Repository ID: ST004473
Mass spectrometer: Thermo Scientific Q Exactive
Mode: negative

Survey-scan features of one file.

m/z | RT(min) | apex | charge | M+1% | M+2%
215.065 | 9.23 | 1.9e5 | - | - | -
130.056 | 9.23 | 7.1e4 | - | - | -
228.205 | 9.23 | 5.1e4 | - | - | -
257.240 | 9.23 | 4.2e4 | - | - | -
120.987 | 9.23 | 4.0e4 | - | - | -
94.951 | 9.23 | 4.0e4 | - | - | -
248.024 | 9.23 | 3.8e4 | - | - | -
92.928 | 9.25 | 1.3e5 | - | - | -
94.925 | 9.25 | 9.3e4 | - | - | -
99.045 | 9.25 | 6.5e4 | - | - | -
114.936 | 9.25 | 6.5e4 | - | - | -
297.153 | 9.25 | 6.0e4 | - | - | -
358.047 | 9.25 | 4.4e4 | - | - | -
131.071 | 9.27 | 8.3e4 | - | - | -
176.984 | 9.27 | 7.9e4 | - | - | -
215.129 | 9.27 | 5.2e4 | - | - | -
288.155 | 9.27 | 4.9e4 | - | - | -
130.055 | 9.27 | 3.7e4 | - | - | -
136.991 | 9.30 | 5.7e4 | - | - | -
342.016 | 9.30 | 4.7e4 | - | - | -
213.015 | 9.30 | 4.7e4 | - | - | -
141.071 | 9.32 | 1.2e5 | - | - | -
165.019 | 9.32 | 5.5e4 | - | - | -
123.989 | 9.37 | 9.1e4 | - | - | -
204.913 | 9.37 | 5.8e4 | - | - | -
101.981 | 9.39 | 5.8e4 | - | - | -
286.891 | 9.39 | 4.3e4 | - | - | -
99.047 | 9.39 | 4.3e4 | - | - | -
162.960 | 9.42 | 2.7e5 | - | - | -
204.971 | 9.42 | 2.7e5 | - | - | -
157.098 | 9.42 | 1.5e5 | - | - | -
286.974 | 9.42 | 6.4e4 | - | - | -
222.937 | 9.42 | 5.2e4 | - | - | -
310.935 | 9.42 | 4.5e4 | - | - | -
228.932 | 9.44 | 1.8e5 | - | - | -
188.939 | 9.44 | 1.5e5 | - | - | -
141.070 | 9.44 | 1.5e5 | - | - | -
270.943 | 9.44 | 1.1e5 | - | - | -
135.894 | 9.44 | 3.9e4 | - | - | -
112.052 | 9.47 | 4.0e5 | - | - | -
134.895 | 9.47 | 3.2e5 | - | - | -
136.892 | 9.47 | 1.3e5 | - | - | -
180.926 | 9.47 | 9.8e4 | - | - | -
294.904 | 9.47 | 6.6e4 | - | - | -
246.898 | 9.47 | 5.5e4 | - | - | -
256.996 | 9.47 | 4.9e4 | - | - | -
244.906 | 9.47 | 4.1e4 | - | - | -
86.000 | 9.49 | 1.0e5 | - | - | -
130.061 | 9.51 | 8.8e4 | - | - | -
145.051 | 9.54 | 7.8e4 | - | - | -
80.917 | 9.54 | 4.9e4 | - | - | -
220.945 | 9.54 | 3.8e4 | - | - | -
333.148 | 9.54 | 3.7e4 | - | - | -
103.040 | 9.56 | 2.8e5 | - | - | -
157.087 | 9.56 | 1.9e5 | - | - | -
130.070 | 9.56 | 1.8e5 | - | - | -
417.322 | 9.56 | 1.3e5 | - | - | -
219.078 | 9.56 | 1.1e5 | - | - | -
120.016 | 9.56 | 1.0e5 | - | - | -
235.072 | 9.56 | 9.9e4 | - | - | -
282.252 | 9.56 | 6.6e4 | - | - | -
155.071 | 9.56 | 5.6e4 | - | - | -
328.985 | 9.56 | 4.5e4 | - | - | -
116.934 | 9.56 | 3.7e4 | - | - | -
130.104 | 9.58 | 4.3e5 | 1 | 6 | -
112.052 | 9.58 | 4.1e5 | - | - | -
130.108 | 9.58 | 1.9e5 | - | - | -
246.028 | 9.58 | 1.1e5 | - | - | -
136.863 | 9.58 | 1.0e5 | - | - | -
130.067 | 9.58 | 8.9e4 | - | - | -
318.055 | 9.58 | 8.7e4 | - | - | -
342.016 | 9.58 | 6.9e4 | - | - | -
190.043 | 9.58 | 6.5e4 | - | - | -
130.124 | 9.58 | 6.2e4 | - | - | -
89.926 | 9.58 | 5.7e4 | - | - | -
115.921 | 9.58 | 5.4e4 | - | - | -
370.080 | 9.58 | 4.2e4 | - | - | -
131.042 | 9.61 | 4.3e5 | - | - | -
252.083 | 9.61 | 2.5e5 | - | - | -
131.138 | 9.61 | 2.0e5 | - | - | -
246.066 | 9.61 | 2.0e5 | - | - | -
138.988 | 9.61 | 1.1e5 | - | - | -
117.056 | 9.61 | 1.0e5 | - | - | -
389.128 | 9.61 | 7.6e4 | - | - | -
248.057 | 9.61 | 4.9e4 | - | - | -
288.077 | 9.63 | 4.2e5 | - | - | -
214.070 | 9.63 | 2.7e5 | - | - | -
188.046 | 9.63 | 2.3e5 | - | - | -
276.044 | 9.63 | 1.8e5 | - | - | -
228.064 | 9.63 | 1.4e5 | - | - | -
323.157 | 9.63 | 1.3e5 | - | - | -
294.094 | 9.63 | 1.1e5 | - | - | -
299.138 | 9.63 | 8.4e4 | - | - | -
343.173 | 9.63 | 7.0e4 | - | - | -
365.167 | 9.63 | 6.7e4 | - | - | -
319.097 | 9.63 | 5.9e4 | - | - | -
248.024 | 9.63 | 5.7e4 | - | - | -
127.989 | 9.63 | 5.5e4 | - | - | -
271.228 | 9.63 | 5.5e4 | - | - | -
129.050 | 9.63 | 4.9e4 | - | - | -
190.051 | 9.63 | 4.7e4 | - | - | -
87.020 | 9.63 | 4.1e4 | - | - | -
377.123 | 9.65 | 3.7e5 | 1 | 19 | 37
268.122 | 9.65 | 1.7e5 | - | - | -
204.055 | 9.65 | 1.5e5 | - | - | -
317.102 | 9.65 | 1.3e5 | - | - | -
359.150 | 9.65 | 9.7e4 | - | - | -
448.196 | 9.65 | 9.7e4 | - | - | -
134.973 | 9.65 | 5.7e4 | - | - | -
114.936 | 9.65 | 5.4e4 | - | - | -
227.075 | 9.65 | 4.8e4 | - | - | -
103.004 | 9.65 | 4.6e4 | - | - | -
180.038 | 9.65 | 4.5e4 | - | - | -
272.099 | 9.68 | 2.1e5 | - | - | -
134.866 | 9.68 | 1.5e5 | - | - | -
317.140 | 9.68 | 7.9e4 | - | - | -
250.112 | 9.68 | 6.9e4 | - | - | -
147.946 | 9.68 | 6.2e4 | - | - | -
246.898 | 9.68 | 5.6e4 | - | - | -
174.056 | 9.68 | 4.8e4 | - | - | -
109.041 | 9.70 | 1.0e5 | - | - | -
328.069 | 9.70 | 6.7e4 | - | - | -
118.970 | 9.70 | 5.7e4 | - | - | -
307.047 | 9.70 | 4.8e4 | - | - | -
267.233 | 9.70 | 4.5e4 | - | - | -
421.226 | 9.70 | 4.1e4 | - | - | -
131.108 | 9.70 | 4.0e4 | - | - | -
124.004 | 9.70 | 3.8e4 | - | - | -
145.041 | 9.72 | 5.0e4 | - | - | -
145.098 | 9.72 | 4.8e4 | - | - | -
163.076 | 9.72 | 3.9e4 | - | - | -
128.072 | 9.74 | 1.3e5 | - | - | -
143.021 | 9.74 | 1.2e5 | - | - | -
265.148 | 9.74 | 7.5e4 | - | - | -
289.080 | 9.74 | 4.6e4 | - | - | -
154.062 | 9.74 | 4.6e4 | - | - | -
220.945 | 9.74 | 4.2e4 | - | - | -
160.935 | 9.74 | 3.8e4 | - | - | -
149.024 | 9.74 | 3.7e4 | - | - | -
234.088 | 9.74 | 3.7e4 | - | - | -
130.104 | 9.77 | 2.4e5 | - | - | -
130.110 | 9.77 | 1.4e5 | - | - | -
133.050 | 9.77 | 1.3e5 | - | - | -
131.071 | 9.77 | 9.0e4 | - | - | -
175.984 | 9.77 | 8.9e4 | - | - | -
128.045 | 9.77 | 5.9e4 | - | - | -
294.904 | 9.77 | 5.5e4 | - | - | -
312.038 | 9.77 | 3.8e4 | - | - | -
172.098 | 9.77 | 3.7e4 | - | - | -
141.070 | 9.79 | 1.6e5 | - | - | -
143.991 | 9.79 | 1.3e5 | - | - | -
155.108 | 9.79 | 5.8e4 | - | - | -
213.015 | 9.79 | 5.8e4 | - | - | -
158.989 | 9.79 | 4.5e4 | - | - | -
146.046 | 9.79 | 4.0e4 | - | - | -
112.052 | 9.82 | 3.6e5 | - | - | -
95.025 | 9.82 | 9.9e4 | - | - | -
158.939 | 9.82 | 7.3e4 | - | - | -
126.905 | 9.84 | 3.6e5 | - | - | -
246.981 | 9.84 | 1.5e5 | - | - | -
76.031 | 9.84 | 4.2e4 | - | - | -
207.945 | 9.84 | 3.7e4 | - | - | -
74.024 | 9.86 | 1.2e5 | - | - | -
301.121 | 9.86 | 9.3e4 | - | - | -
248.973 | 9.86 | 6.5e4 | - | - | -
208.000 | 9.91 | 3.7e4 | - | - | -
206.002 | 9.96 | 1.4e5 | - | - | -
100.040 | 9.96 | 1.3e5 | - | - | -
127.040 | 9.96 | 7.6e4 | - | - | -
270.039 | 9.96 | 7.5e4 | - | - | -
155.071 | 9.96 | 4.8e4 | - | - | -
312.050 | 9.96 | 4.3e4 | - | - | -
233.021 | 9.98 | 2.6e5 | - | - | -
319.077 | 9.98 | 1.6e5 | 1 | 9 | -
149.043 | 9.98 | 1.2e5 | - | - | -
324.006 | 9.98 | 1.1e5 | - | - | -
294.001 | 9.98 | 7.0e4 | - | - | -
244.032 | 9.98 | 5.3e4 | - | - | -
175.996 | 9.98 | 4.6e4 | - | - | -
105.989 | 10.00 | 3.9e5 | - | - | -
188.036 | 10.00 | 1.4e5 | - | - | -
232.026 | 10.00 | 8.3e4 | - | - | -
306.033 | 10.00 | 8.0e4 | - | - | -
126.020 | 10.00 | 7.8e4 | - | - | -
359.973 | 10.00 | 3.8e4 | - | - | -
336.011 | 10.00 | 3.7e4 | - | - | -
147.986 | 10.03 | 2.3e5 | - | - | -
140.964 | 10.03 | 1.8e5 | - | - | -
115.004 | 10.03 | 1.5e5 | - | - | -
236.971 | 10.03 | 1.4e5 | - | - | -
299.006 | 10.03 | 6.5e4 | - | - | -
290.056 | 10.03 | 5.3e4 | - | - | -
326.001 | 10.03 | 5.1e4 | - | - | -
197.020 | 10.03 | 5.0e4 | - | - | -
234.976 | 10.05 | 3.4e5 | - | - | -
144.030 | 10.05 | 1.6e5 | - | - | -
222.012 | 10.05 | 6.6e4 | - | - | -
149.041 | 10.05 | 6.3e4 | - | - | -
264.023 | 10.05 | 5.1e4 | - | - | -
263.013 | 10.05 | 4.1e4 | - | - | -
322.968 | 10.05 | 4.0e4 | - | - | -
202.026 | 10.08 | 1.6e5 | - | - | -
123.989 | 10.08 | 1.1e5 | - | - | -
94.005 | 10.08 | 8.2e4 | - | - | -
235.974 | 10.08 | 7.6e4 | - | - | -
222.915 | 10.08 | 4.1e4 | - | - | -
283.029 | 10.10 | 4.1e4 | - | - | -
179.035 | 10.10 | 4.0e4 | - | - | -
141.071 | 10.12 | 1.7e5 | - | - | -
220.996 | 10.12 | 7.6e4 | - | - | -
256.996 | 10.12 | 7.3e4 | - | - | -
144.067 | 10.12 | 4.8e4 | - | - | -
240.964 | 10.15 | 4.4e4 | - | - | -
280.957 | 10.15 | 3.7e4 | - | - | -
130.040 | 10.17 | 4.3e5 | - | - | -
181.009 | 10.17 | 3.6e5 | - | - | -
159.015 | 10.17 | 5.4e4 | - | - | -
153.092 | 10.17 | 4.8e4 | - | - | -
122.994 | 10.17 | 3.8e4 | - | - | -
174.105 | 10.20 | 3.8e5 | 1 | 8 | -
90.971 | 10.20 | 3.1e5 | - | - | -
132.982 | 10.20 | 3.0e5 | - | - | -
254.171 | 10.20 | 2.1e5 | - | - | -
297.157 | 10.20 | 2.0e5 | - | - | -
199.098 | 10.20 | 1.9e5 | - | - | -
132.030 | 10.20 | 1.0e5 | - | - | -
380.164 | 10.20 | 8.9e4 | - | - | -
129.020 | 10.20 | 8.8e4 | - | - | -
197.082 | 10.20 | 4.8e4 | - | - | -
146.046 | 10.20 | 3.7e4 | - | - | -
221.951 | 10.22 | 3.0e5 | - | - | -
201.113 | 10.22 | 1.4e5 | - | - | -
100.986 | 10.22 | 1.2e5 | - | - | -
261.944 | 10.22 | 9.9e4 | - | - | -
144.975 | 10.22 | 9.8e4 | - | - | -
361.156 | 10.22 | 8.7e4 | - | - | -
156.121 | 10.22 | 6.5e4 | - | - | -
320.143 | 10.22 | 5.1e4 | - | - | -
327.916 | 10.22 | 5.1e4 | - | - | -
112.937 | 10.22 | 5.0e4 | - | - | -
133.014 | 10.22 | 4.1e4 | - | - | -
221.067 | 10.24 | 2.3e5 | - | - | -
237.092 | 10.24 | 2.2e5 | - | - | -
116.035 | 10.24 | 1.6e5 | - | - | -
105.019 | 10.24 | 1.4e5 | - | - | -
134.061 | 10.24 | 1.3e5 | - | - | -
94.030 | 10.24 | 9.0e4 | - | - | -
182.057 | 10.24 | 7.8e4 | - | - | -
108.029 | 10.24 | 7.6e4 | - | - | -
176.093 | 10.24 | 6.7e4 | - | - | -
173.057 | 10.24 | 6.5e4 | - | - | -
96.960 | 10.24 | 5.6e4 | - | - | -
110.025 | 10.24 | 5.2e4 | - | - | -
139.043 | 10.24 | 5.2e4 | - | - | -
152.072 | 10.24 | 4.8e4 | - | - | -
218.044 | 10.24 | 4.5e4 | - | - | -
281.039 | 10.24 | 4.5e4 | - | - | -
182.010 | 10.24 | 4.3e4 | - | - | -
285.135 | 10.24 | 4.0e4 | - | - | -
241.108 | 10.24 | 3.8e4 | - | - | -
200.969 | 10.24 | 3.8e4 | - | - | -
171.066 | 10.27 | 2.8e5 | - | - | -
117.929 | 10.27 | 2.1e5 | - | - | -
127.077 | 10.27 | 1.6e5 | - | - | -
108.022 | 10.27 | 1.4e5 | - | - | -
99.926 | 10.27 | 1.2e5 | - | - | -
114.934 | 10.27 | 9.5e4 | - | - | -
171.041 | 10.27 | 9.0e4 | - | - | -
343.072 | 10.27 | 8.1e4 | - | - | -
224.057 | 10.27 | 7.9e4 | - | - | -
137.024 | 10.27 | 7.5e4 | - | - | -
112.040 | 10.27 | 6.5e4 | - | - | -
109.030 | 10.27 | 6.3e4 | - | - | -
259.057 | 10.27 | 6.2e4 | - | - | -
135.030 | 10.27 | 6.1e4 | - | - | -
192.061 | 10.27 | 5.5e4 | - | - | -
272.883 | 10.27 | 5.1e4 | - | - | -
217.107 | 10.27 | 5.1e4 | - | - | -
213.077 | 10.27 | 4.8e4 | - | - | -
315.114 | 10.27 | 4.6e4 | - | - | -
215.093 | 10.27 | 4.3e4 | - | - | -
159.041 | 10.27 | 4.3e4 | - | - | -
348.140 | 10.29 | 3.2e5 | - | - | -
195.906 | 10.29 | 1.0e5 | - | - | -
142.996 | 10.29 | 8.6e4 | - | - | -
118.927 | 10.29 | 5.7e4 | - | - | -
157.051 | 10.29 | 4.9e4 | - | - | -
81.046 | 10.29 | 4.3e4 | - | - | -
221.093 | 10.29 | 3.9e4 | - | - | -
173.082 | 10.32 | 2.5e5 | - | - | -
160.089 | 10.32 | 1.1e5 | - | - | -
283.142 | 10.32 | 5.3e4 | - | - | -
189.077 | 10.32 | 4.9e4 | - | - | -
287.065 | 10.32 | 4.7e4 | - | - | -
240.155 | 10.32 | 4.7e4 | - | - | -
72.993 | 10.36 | 1.0e5 | - | - | -
95.010 | 10.36 | 5.9e4 | - | - | -
135.895 | 10.39 | 4.2e5 | - | - | -
96.970 | 10.39 | 3.4e5 | - | - | -
132.900 | 10.39 | 2.1e5 | - | - | -
119.947 | 10.39 | 1.7e5 | - | - | -
235.073 | 10.39 | 1.6e5 | 1 | 18 | -
116.973 | 10.39 | 1.5e5 | - | - | -
208.935 | 10.39 | 1.4e5 | - | - | -
137.892 | 10.39 | 1.4e5 | - | - | -
98.967 | 10.39 | 1.2e5 | - | - | -
122.072 | 10.39 | 7.0e4 | - | - | -
121.944 | 10.39 | 6.7e4 | - | - | -
74.962 | 10.39 | 6.1e4 | - | - | -
313.120 | 10.41 | 2.8e5 | 1 | 15 | -
166.062 | 10.41 | 5.0e4 | - | - | -
432.084 | 10.41 | 3.9e4 | - | - | -
145.014 | 10.44 | 2.6e5 | - | - | -
235.954 | 10.44 | 1.4e5 | - | - | -
236.953 | 10.44 | 8.6e4 | - | - | -
218.023 | 10.46 | 6.9e4 | - | - | -
186.104 | 10.46 | 6.6e4 | - | - | -
201.077 | 10.46 | 4.2e4 | - | - | -
281.108 | 10.48 | 2.7e5 | 1 | 10 | -
399.097 | 10.48 | 2.2e5 | 1 | 16 | -
263.073 | 10.48 | 1.9e5 | - | - | -
354.032 | 10.48 | 1.8e5 | - | - | -
789.234 | 10.48 | 1.3e5 | - | - | -
356.029 | 10.48 | 1.2e5 | - | - | -
181.148 | 10.48 | 8.8e4 | - | - | -
251.097 | 10.48 | 7.0e4 | - | - | -
236.002 | 10.48 | 4.9e4 | - | - | -
136.077 | 10.48 | 4.5e4 | - | - | -
87.020 | 10.48 | 3.8e4 | - | - | -
134.061 | 10.51 | 1.5e5 | - | - | -
279.992 | 10.51 | 6.3e4 | - | - | -
94.951 | 10.51 | 5.9e4 | - | - | -
115.921 | 10.51 | 5.9e4 | - | - | -
417.060 | 10.51 | 5.8e4 | - | - | -
249.981 | 10.51 | 4.9e4 | - | - | -
136.991 | 10.51 | 4.8e4 | - | - | -
238.025 | 10.53 | 3.4e5 | 1 | 10 | 31
181.064 | 10.53 | 3.3e5 | 1 | 12 | -
216.043 | 10.53 | 8.6e4 | - | - | -
162.056 | 10.53 | 6.4e4 | - | - | -
358.024 | 10.53 | 4.6e4 | - | - | -
133.053 | 10.53 | 4.5e4 | - | - | -
586.178 | 10.55 | 3.8e5 | 1 | 29 | -
107.050 | 10.55 | 1.7e5 | - | - | -
276.055 | 10.55 | 1.5e5 | - | - | -
278.001 | 10.55 | 1.1e5 | - | - | -
608.161 | 10.55 | 8.9e4 | 1 | 28 | -
468.100 | 10.55 | 6.4e4 | - | - | -
602.153 | 10.55 | 5.1e4 | - | - | -
236.024 | 10.55 | 4.6e4 | - | - | -
790.238 | 10.55 | 4.1e4 | - | - | -
203.052 | 10.58 | 1.6e5 | - | - | -
344.073 | 10.58 | 1.0e5 | - | - | -
278.044 | 10.58 | 9.8e4 | - | - | -
441.081 | 10.58 | 7.6e4 | - | - | -
421.079 | 10.58 | 6.1e4 | - | - | -
644.137 | 10.58 | 3.9e4 | - | - | -
91.030 | 10.60 | 3.7e4 | - | - | -
427.086 | 10.62 | 8.5e4 | - | - | -
107.036 | 10.62 | 6.2e4 | - | - | -
260.007 | 10.62 | 5.2e4 | - | - | -
132.057 | 10.62 | 4.0e4 | - | - | -
130.135 | 10.65 | 1.9e5 | - | - | -
196.994 | 10.65 | 1.5e5 | - | - | -
179.990 | 10.69 | 3.7e5 | - | - | -
245.043 | 10.69 | 3.0e5 | - | - | -
115.004 | 10.69 | 6.8e4 | - | - | -
324.044 | 10.69 | 5.6e4 | - | - | -
284.052 | 10.72 | 2.7e5 | - | - | -
242.041 | 10.72 | 1.3e5 | - | - | -
159.066 | 10.72 | 9.6e4 | - | - | -
86.025 | 10.72 | 6.8e4 | - | - | -
308.013 | 10.74 | 1.5e5 | - | - | -
420.105 | 10.74 | 6.4e4 | - | - | -
348.006 | 10.74 | 6.2e4 | - | - | -
560.165 | 10.74 | 3.8e4 | - | - | -
116.034 | 10.79 | 2.6e5 | - | - | -
179.989 | 10.79 | 1.5e5 | - | - | -
116.085 | 10.81 | 2.6e5 | - | - | -
116.058 | 10.81 | 1.6e5 | - | - | -
166.015 | 10.81 | 7.1e4 | - | - | -
379.092 | 10.81 | 6.5e4 | - | - | -
137.028 | 10.81 | 4.1e4 | - | - | -
144.975 | 10.84 | 8.6e4 | - | - | -
319.128 | 10.84 | 5.3e4 | - | - | -
155.947 | 10.84 | 4.1e4 | - | - | -
233.151 | 10.86 | 1.2e5 | - | - | -
132.868 | 10.86 | 1.0e5 | - | - | -
80.012 | 10.86 | 6.0e4 | - | - | -
232.050 | 10.86 | 5.4e4 | - | - | -
213.015 | 10.86 | 5.4e4 | - | - | -
127.897 | 10.86 | 5.3e4 | - | - | -
258.921 | 10.86 | 4.7e4 | - | - | -
173.045 | 10.86 | 4.6e4 | - | - | -
174.030 | 10.86 | 3.8e4 | - | - | -
212.060 | 10.88 | 4.3e5 | 1 | 6 | -
255.133 | 10.88 | 4.0e5 | 1 | 10 | -
292.034 | 10.88 | 2.4e5 | - | - | -
349.092 | 10.88 | 2.3e5 | 1 | 15 | 37
200.054 | 10.88 | 2.2e5 | - | - | -
